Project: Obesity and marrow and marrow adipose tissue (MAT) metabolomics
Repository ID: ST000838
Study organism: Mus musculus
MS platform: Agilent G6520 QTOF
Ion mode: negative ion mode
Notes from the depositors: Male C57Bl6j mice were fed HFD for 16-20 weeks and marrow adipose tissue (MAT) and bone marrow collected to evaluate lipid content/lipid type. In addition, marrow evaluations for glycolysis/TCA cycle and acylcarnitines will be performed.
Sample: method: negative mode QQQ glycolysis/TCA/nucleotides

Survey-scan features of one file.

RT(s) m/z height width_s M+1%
1279 335.0 1.2e3 6 -
1283 197.0 1.2e3 19 -
1287 448.0 3.7e3 11 16
1288 426.0 6.7e4 11 0
1288 427.0 8.6e3 5 -
1288 486.0 1.3e3 11 -
1290 427.0 8.2e3 6 -
1290 504.0 3.9e3 11 -
1290 853.1 1.2e3 9 26
1291 484.0 1.4e3 12 -
1293 428.0 2.4e3 11 13
1295 128.0 1.5e3 14 -
1299 162.8 1.4e3 22 -
1305 160.8 1.5e3 20 -
1306 352.9 1.2e3 135 -
1306 325.0 1.1e3 23 -
1307 743.1 1.6e3 9 32
1308 128.0 1.4e3 6 -
1314 487.3 3.9e3 92 -
1315 339.0 2.0e4 8 -
1315 345.0 4.3e3 7 -
1315 361.0 2.1e3 7 -
1315 399.0 1.8e3 7 -
1318 59.0 1.6e3 4 -
1320 404.1 5.4e3 4 -
1320 404.5 3.1e3 4 -
1323 808.1 8.7e4 9 1
1323 809.1 2.5e4 9 2
1323 830.1 7.4e3 9 27
1323 433.5 6.3e3 10 21
1323 832.1 3.5e3 11 36
1323 434.0 2.8e3 8 15
1323 558.1 1.2e3 14 -
1324 403.6 5.1e4 9 14
1324 404.1 1.7e4 8 9
1324 414.5 2.4e3 12 -
1324 472.5 2.4e3 10 24
1324 511.5 1.6e3 8 53
1324 502.5 1.3e3 6 40
1324 473.0 1.1e3 6 -
1329 511.5 1.1e3 6 -
1332 503.3 1.4e3 26 -
1334 387.6 3.2e3 7 -
1335 776.1 2.2e3 7 25
1335 382.6 1.4e3 16 -
1343 442.0 5.1e4 10 14
1343 520.0 2.5e3 12 23
1343 766.1 1.7e3 20 34
1344 464.0 3.9e3 12 16
1344 462.3 1.1e3 78 -
1347 403.6 2.8e3 8 11
1348 808.1 3.9e3 8 36
1355 372.0 1.6e3 7 25
1356 744.1 8.2e3 7 23
1356 371.5 4.0e3 8 -
1360 442.0 3.0e3 8 -
1361 808.1 1.7e3 8 -
1369 442.0 2.0e3 14 -
1372 426.0 4.4e3 11 -
1376 59.0 1.1e3 9 -
1382 162.8 1.3e3 29 -
1382 406.5 1.3e3 6 -
1383 503.3 1.5e3 22 -
1399 255.2 2.3e3 23 28
1401 160.8 1.1e3 61 -
1405 59.0 1.1e3 3 -
1443 506.0 3.1e4 7 15
1443 528.0 4.0e3 5 17
1443 547.9 1.5e3 9 -
1444 426.0 1.5e3 7 -
1453 293.9 1.4e3 35 -
1469 234.9 3.2e3 487 19
1470 366.9 2.4e3 482 -
1474 59.0 1.4e3 4 -
1477 314.9 1.2e3 61 -
1480 255.2 2.0e3 24 -
1490 442.0 1.1e3 4 -
1491 522.0 2.2e4 4 14
1491 544.0 2.6e3 6 20
1504 310.9 4.2e3 467 -
1507 294.9 1.4e3 26 -
1508 336.9 4.5e3 293 -
1508 311.9 1.4e3 170 -
1508 442.9 1.1e3 129 -
1509 174.0 1.7e3 175 -
1516 395.9 1.1e3 92 -
1518 398.9 1.1e3 47 -
1519 365.9 1.2e3 11 -
1526 330.9 1.1e3 107 -
1531 312.9 2.5e3 396 -
1533 474.8 2.0e3 152 -
1533 534.8 1.5e3 90 -
1533 335.9 1.4e3 95 -
1536 352.9 1.5e3 118 -
1536 370.9 3.1e3 138 -
1540 292.9 5.4e3 415 -
1543 59.0 1.6e3 5 -
1555 396.9 3.6e3 194 -
1560 337.9 1.3e3 123 -
1573 59.0 1.5e3 7 -
